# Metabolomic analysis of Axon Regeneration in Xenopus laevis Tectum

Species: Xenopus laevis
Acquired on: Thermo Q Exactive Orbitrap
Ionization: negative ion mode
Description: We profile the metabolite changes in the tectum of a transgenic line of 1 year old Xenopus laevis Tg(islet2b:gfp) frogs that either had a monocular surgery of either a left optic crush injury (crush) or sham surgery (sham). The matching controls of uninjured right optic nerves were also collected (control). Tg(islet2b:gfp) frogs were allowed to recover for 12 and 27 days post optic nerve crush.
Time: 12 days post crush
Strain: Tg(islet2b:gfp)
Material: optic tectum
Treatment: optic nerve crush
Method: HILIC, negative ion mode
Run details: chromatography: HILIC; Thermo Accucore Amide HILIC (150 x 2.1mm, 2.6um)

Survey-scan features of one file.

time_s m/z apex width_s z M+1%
3 225.7957 1.0e5 4 - -
3 180.9724 3.2e4 4 - -
3 128.9585 2.3e4 4 - -
3 248.9605 1.8e4 4 - -
3 231.9316 8.5e3 4 - -
3 93.0067 6.3e3 4 - -
6 162.9815 9.7e4 9 - -
6 352.0728 5.9e4 3 - -
6 148.9516 3.3e4 6 - -
6 186.1029 2.6e4 4 - -
6 84.9894 1.6e4 6 - -
6 158.8458 1.4e4 6 - -
6 224.9825 1.0e4 5 - -
7 227.7936 4.8e4 7 - -
8 158.9902 7.7e4 5 - -
8 157.8702 6.7e4 8 - -
8 159.8685 4.8e4 4 - -
8 177.8648 2.7e4 18 - -
8 178.8797 2.2e4 4 - -
8 244.8068 2.2e4 5 - -
8 176.8166 1.9e4 14 - -
8 174.0939 1.9e4 6 - -
8 246.8050 1.8e4 5 - -
8 194.9881 1.4e4 5 - -
8 179.8617 1.3e4 9 - -
8 171.8308 1.1e4 5 - -
8 181.8602 5.7e3 7 - -
8 308.9643 5.7e3 14 - -
9 68.9944 3.9e4 8 - -
11 187.8604 9.1e4 7 - -
11 159.8686 6.2e4 16 - -
11 189.8575 6.1e4 9 - -
11 305.9634 5.9e4 10 - -
11 307.9608 5.2e4 9 - -
11 224.8032 2.4e4 18 - -
11 178.8148 2.1e4 10 - -
11 206.0124 1.9e4 7 - -
11 309.9585 1.9e4 10 - -
11 226.8013 1.1e4 19 - -
11 191.8545 1.1e4 8 - -
11 166.0037 8.6e3 9 - -
11 228.7985 4.9e3 6 - -
12 186.1031 1.0e5 7 1 13
12 174.0939 2.6e4 10 - -
12 135.9700 2.5e4 7 - -
12 197.8020 9.2e3 5 - -
13 164.0040 7.3e4 6 - -
13 178.8797 5.4e4 5 - -
13 173.0843 5.3e4 9 - -
13 172.0833 3.1e4 16 - -
13 156.0558 2.2e4 7 1 8
13 135.0190 1.3e4 14 - -
13 107.9927 1.2e4 7 - -
13 200.8713 5.0e3 17 - -
14 82.9706 6.6e4 10 - -
14 198.8079 4.2e4 8 - -
14 172.0911 3.0e4 15 - -
14 144.9909 2.8e4 9 - -
14 172.0802 6.7e3 9 - -
15 68.9944 4.5e4 9 - -
15 218.8168 1.4e4 18 - -
15 121.9120 5.8e3 19 - -
15 231.8181 5.6e3 15 - -
16 178.9766 6.9e4 9 - -
17 172.0841 2.4e4 16 - -
17 172.0820 1.1e4 16 - -
21 68.9944 5.0e4 4 - -
21 196.8108 4.3e4 13 - -
22 82.9706 8.5e4 9 - -
22 178.8797 5.9e4 13 - -
22 138.0046 5.0e4 18 - -
22 144.9908 3.0e4 9 - -
22 300.0967 2.3e4 19 - -
22 220.8140 1.3e4 18 - -
22 443.6784 8.1e3 14 - -
22 131.0352 7.1e3 15 - -
22 174.0877 7.0e3 21 - -
22 518.0745 6.8e3 10 - -
22 296.9816 6.4e3 13 - -
22 208.0590 5.5e3 16 - -
22 167.0046 5.0e3 13 - -
22 172.0653 4.9e3 18 - -
23 138.8591 5.6e4 10 - -
23 112.9824 1.7e4 16 - -
24 164.0040 9.1e4 9 - -
24 197.8026 1.6e4 6 - -
24 119.9459 9.6e3 5 - -
24 288.0880 7.0e3 12 - -
24 137.0234 5.3e3 15 - -
24 261.8131 5.2e3 7 - -
25 162.9815 8.3e4 17 - -
25 352.0728 4.2e4 4 1 14
25 148.9516 1.7e4 4 - -
25 84.9894 1.1e4 7 - -
25 224.9826 8.3e3 7 - -
27 174.0939 4.1e4 7 - -
27 201.1222 1.8e4 27 - -
27 199.8093 7.4e3 20 - -
27 195.8153 7.1e3 15 - -
27 286.0893 6.5e3 15 - -
28 172.0911 4.6e4 13 1 8
28 194.9881 3.9e4 20 1 7
28 594.3225 3.8e4 14 1 45
28 135.9700 3.5e4 4 - -
28 118.0035 3.0e4 32 - -
28 344.9792 2.9e4 29 - -
28 258.9848 2.8e4 29 - -
28 232.1090 2.4e4 8 - -
28 121.0032 2.0e4 14 - -
28 439.6844 1.7e4 9 - -
28 441.6814 1.6e4 9 - -
28 259.0012 1.5e4 15 - -
28 195.8054 1.2e4 6 - -
28 433.2360 1.2e4 4 - -
28 180.9887 1.1e4 22 - -
28 173.0936 1.1e4 12 - -
28 263.1151 8.6e3 9 - -
28 172.1088 8.4e3 3 - -
28 368.0841 8.2e3 9 - -
28 197.8007 8.0e3 8 - -
28 239.7602 7.8e3 19 - -
28 172.0638 7.8e3 5 - -
28 287.1516 7.5e3 10 - -
28 484.2642 7.4e3 12 - -
28 199.7994 7.4e3 10 - -
28 432.0967 7.2e3 12 - -
28 80.9729 6.8e3 3 - -
28 308.1714 6.6e3 4 - -
28 437.6875 6.6e3 20 - -
28 498.2801 6.3e3 12 - -
28 167.0046 6.2e3 13 - -
28 107.9551 6.0e3 9 - -
28 428.1217 5.7e3 9 - -
28 262.1199 5.2e3 8 - -
28 130.9915 5.1e3 19 - -
28 162.8352 5.1e3 7 - -
28 138.0186 5.1e3 5 - -
29 107.9927 1.8e4 16 - -
29 312.9731 1.1e4 15 - -
29 262.9760 1.0e4 30 - -
29 472.0386 5.4e3 20 - -
30 244.9853 9.5e4 30 1 8
30 294.9823 1.9e4 30 - -
30 112.9817 9.9e3 5 - -
30 362.9699 8.0e3 15 - -
31 168.9886 6.6e4 22 - -
31 68.9944 5.7e4 17 - -
31 209.0039 5.0e3 30 - -
32 421.2269 1.0e5 39 - -
32 105.9592 9.9e4 9 - -
32 162.9815 9.6e4 4 - -
32 148.0064 9.1e4 5 1 4
32 173.0844 8.4e4 9 1 8
32 138.8591 8.3e4 5 - -
32 231.0708 7.2e4 5 1 10
32 345.1835 7.1e4 5 1 22
32 159.8686 7.0e4 5 - -
32 190.9999 7.0e4 30 1 6
32 138.0046 6.6e4 14 - -
32 135.9700 6.1e4 5 - -
32 187.8604 5.0e4 5 - -
32 158.8459 4.7e4 5 - -
32 250.1117 4.6e4 9 1 14
32 307.9608 4.5e4 4 1 15
32 222.0800 4.4e4 9 1 11
32 259.8163 4.4e4 4 - -
32 180.9724 4.1e4 5 - -
32 93.0067 3.8e4 4 - -
32 144.9909 3.8e4 8 - -
32 256.0495 3.7e4 5 - -
32 236.0958 3.6e4 8 1 12
32 328.1281 3.5e4 29 1 16
32 209.8333 3.5e4 5 - -
32 128.9585 3.5e4 4 - -
32 167.8359 3.3e4 17 - -
32 189.8575 3.2e4 5 - -
32 260.1406 3.2e4 9 1 16
32 107.9927 3.1e4 4 - -
32 248.9605 2.9e4 5 - -
32 300.0967 2.8e4 9 1 14
32 336.0780 2.8e4 35 1 17
32 169.8327 2.8e4 13 - -
32 91.0040 2.7e4 5 - -
32 102.9556 2.7e4 4 - -
32 161.8415 2.6e4 4 - -
32 206.0124 2.5e4 26 - -
32 82.9528 2.4e4 9 - -
32 246.1248 2.4e4 5 1 18
32 190.9279 2.4e4 4 - -
32 228.9939 2.4e4 25 - -
32 137.0081 2.2e4 5 - -
32 92.9268 2.2e4 4 - -
32 314.1125 2.1e4 9 - -
32 190.0036 2.0e4 14 - -
32 418.0811 2.0e4 27 - -
32 119.9459 1.8e4 3 - -
32 180.8989 1.8e4 4 - -
32 209.0613 1.8e4 8 - -
32 321.1028 1.7e4 5 - -
32 129.9747 1.7e4 5 - -
32 94.9238 1.4e4 5 - -
32 264.1355 1.4e4 4 - -
32 279.0559 1.4e4 7 - -
32 423.2074 1.4e4 4 - -
32 258.0466 1.4e4 4 - -
32 241.7577 1.3e4 17 - -
32 387.0782 1.3e4 14 - -
32 182.9879 1.3e4 9 - -
32 248.9732 1.3e4 20 - -
32 115.0026 1.2e4 5 - -
32 131.0352 1.2e4 7 - -
32 231.9315 1.2e4 4 - -
32 316.9481 1.2e4 9 - -
32 249.0993 1.2e4 5 - -
32 219.0904 1.2e4 4 - -
32 287.0781 1.2e4 9 - -
32 264.9347 1.2e4 4 - -
32 277.1307 1.1e4 10 - -
32 132.8694 1.1e4 13 - -
32 104.9527 1.0e4 5 - -
32 126.9348 1.0e4 27 - -
32 311.1689 1.0e4 9 - -
32 117.0182 9.9e3 6 - -
32 177.8441 9.8e3 4 - -
32 159.8443 9.6e3 6 - -
32 196.9464 9.6e3 6 - -
32 243.7552 9.1e3 13 - -
32 258.8190 9.1e3 6 - -
32 309.0666 9.0e3 4 - -
32 117.0195 8.9e3 12 - -
32 183.9196 8.9e3 5 - -
32 236.0805 8.4e3 9 - -
32 395.1760 8.1e3 7 - -
32 189.9309 8.1e3 6 - -
32 84.9499 8.0e3 10 - -
32 405.2047 8.0e3 5 - -
32 146.9650 7.9e3 6 - -
32 179.8411 7.8e3 8 - -
32 108.9008 7.4e3 3 - -
32 117.9999 7.4e3 6 - -
32 387.2307 7.1e3 12 - -
32 118.9297 7.0e3 8 - -
32 419.2206 6.8e3 5 - -
32 208.9874 6.7e3 27 - -
32 409.1916 6.7e3 17 - -
32 222.8111 6.7e3 17 - -
32 116.0028 6.7e3 7 - -
32 223.0021 6.7e3 9 - -
32 256.8218 6.6e3 5 - -
32 89.0231 6.5e3 14 - -
32 128.9319 6.1e3 25 - -
32 306.9667 6.0e3 8 - -
32 252.0142 5.6e3 16 - -
32 153.8677 5.6e3 6 - -
32 105.0181 5.3e3 8 - -
32 118.0148 5.2e3 5 - -
32 156.8727 5.2e3 5 - -
32 332.9221 5.2e3 8 - -
32 425.2042 5.0e3 7 - -
32 153.9913 5.0e3 30 - -
33 166.8324 2.4e4 5 - -
33 116.9274 1.8e4 4 - -
33 176.8166 1.4e4 9 - -
33 123.9010 1.2e4 5 - -
33 171.8314 1.1e4 5 - -
33 172.8671 1.0e4 5 - -
33 253.8268 9.3e3 4 - -
33 318.0873 8.0e3 19 - -
33 144.9225 7.4e3 8 - -
33 170.9434 6.9e3 6 - -
33 208.9341 6.7e3 5 - -
33 254.0121 6.7e3 5 - -
33 144.9764 6.3e3 7 - -
33 408.1794 5.8e3 6 - -
33 203.8439 5.8e3 5 - -
33 469.7126 5.8e3 5 - -
33 87.7184 5.7e3 6 - -
33 211.0583 5.4e3 8 - -
36 298.9431 4.2e4 15 - -
36 144.9909 3.3e4 6 - -
37 162.9816 7.2e4 4 - -
37 159.8686 3.7e4 4 - -
37 223.7984 2.6e4 4 - -
37 236.0958 1.3e4 6 - -
37 112.9867 1.2e4 9 - -
37 112.9874 5.9e3 10 - -
38 164.8353 8.0e4 7 - -
38 221.8002 2.7e4 4 - -
38 142.8957 1.9e4 3 - -
38 179.8617 6.4e3 16 - -
39 438.2434 1.2e4 4 1 30
40 215.0728 9.3e3 5 - -
42 178.9766 4.4e4 7 - -
42 148.9516 1.2e4 7 - -
42 293.1794 8.4e3 5 - -
42 309.1015 5.0e3 6 - -
43 325.1844 7.2e4 5 1 20
43 311.1688 4.3e4 5 1 19
43 186.0449 3.5e4 3 - -
43 224.9707 2.9e4 3 - -
43 422.2304 2.2e4 41 - -
43 297.1531 2.1e4 5 1 10
43 339.2000 1.7e4 4 1 20
43 182.9962 1.5e4 3 - -
43 164.8991 9.5e3 9 - -
43 122.9746 8.6e3 4 - -
44 172.8672 8.3e4 3 - -
44 82.9707 6.8e4 3 - -
44 128.9586 5.8e4 3 - -
44 93.0067 5.5e4 5 - -
44 107.9927 4.1e4 4 - -
44 248.9606 3.6e4 3 - -
44 235.9261 3.0e4 4 - -
44 102.9557 2.4e4 5 - -
44 126.8800 2.4e4 6 - -
44 129.9748 2.3e4 6 - -
44 82.9529 2.0e4 4 - -
44 144.8940 2.0e4 6 - -
44 196.9466 1.7e4 6 - -
44 316.9482 1.5e4 4 - -
44 231.9315 1.5e4 5 - -
44 162.9020 1.3e4 4 - -
44 125.8982 1.2e4 8 - -
44 152.9246 1.0e4 7 - -
44 154.9228 6.3e3 7 - -
44 238.9317 6.0e3 6 - -
44 84.9499 6.0e3 7 - -
44 117.0183 5.0e3 5 - -
45 138.8592 9.3e4 4 - -
45 123.9010 3.5e4 9 - -
45 227.7938 3.1e4 5 1 20
45 316.7391 2.9e4 4 - -
45 178.8148 2.3e4 10 - -
45 289.7437 1.8e4 4 - -
45 126.9039 1.6e4 4 - -
45 287.7466 1.5e4 4 - -
45 256.0496 1.2e4 8 - -
45 215.8683 7.9e3 5 - -
45 498.2800 6.9e3 9 1 27
45 291.7406 6.7e3 3 - -
46 164.0040 6.1e4 12 - -
46 190.9999 4.6e4 4 - -
46 386.0749 3.7e4 4 1 13
46 214.1346 3.3e4 7 1 11
46 186.1031 3.2e4 6 1 12
46 138.0046 3.0e4 6 - -
46 68.9944 2.9e4 8 - -
46 82.9706 2.8e4 6 - -
46 594.3224 2.7e4 6 1 27
46 200.1188 2.6e4 6 1 13
46 298.9431 2.3e4 6 - -
46 168.9886 2.2e4 4 - -
46 328.1281 2.1e4 6 - -
46 391.1892 1.7e4 5 - -
46 144.9908 1.6e4 7 - -
46 118.0036 1.4e4 6 - -
46 190.0035 1.3e4 7 - -
46 177.8648 1.2e4 4 - -
46 418.0810 9.9e3 4 - -
46 250.1117 9.5e3 4 - -
46 258.9848 7.9e3 6 - -
46 166.0037 7.3e3 16 - -
46 484.2641 6.6e3 4 - -
46 228.9939 6.3e3 5 - -
46 259.0012 6.2e3 3 - -
46 87.0022 5.9e3 10 - -
46 287.0780 5.8e3 5 - -
46 383.1575 5.8e3 4 - -
46 222.0801 5.2e3 6 - -
47 226.9782 1.3e4 5 - -
49 189.8574 1.0e5 3 - -
49 180.8990 8.6e4 9 - -
49 135.9699 3.0e4 4 - -
49 244.8067 2.9e4 7 - -
49 246.8050 2.8e4 7 - -
49 182.8960 2.7e4 4 - -
49 336.8589 2.7e4 4 - -
49 257.7681 2.2e4 14 - -
49 183.8476 2.1e4 4 - -
49 191.8545 1.8e4 6 - -
49 128.8770 1.7e4 4 - -
49 316.9480 1.3e4 4 - -
49 156.8766 1.1e4 4 - -
49 248.8023 1.1e4 9 - -
49 185.8650 1.0e4 5 - -
49 121.9120 9.2e3 12 - -
49 271.1361 9.0e3 8 - -
49 182.8737 8.2e3 4 - -
49 264.9346 7.5e3 4 - -
49 321.1029 7.1e3 10 - -
49 231.0708 7.1e3 12 - -
49 156.8726 6.9e3 12 - -
49 146.9074 6.4e3 14 - -
49 264.1355 5.7e3 7 - -
49 201.8211 5.7e3 12 - -
49 259.7658 5.0e3 7 3 41
52 180.8779 8.5e4 12 1 3
52 224.8032 7.8e4 5 - -
52 185.8448 1.7e4 5 - -
52 255.8221 1.4e4 18 - -
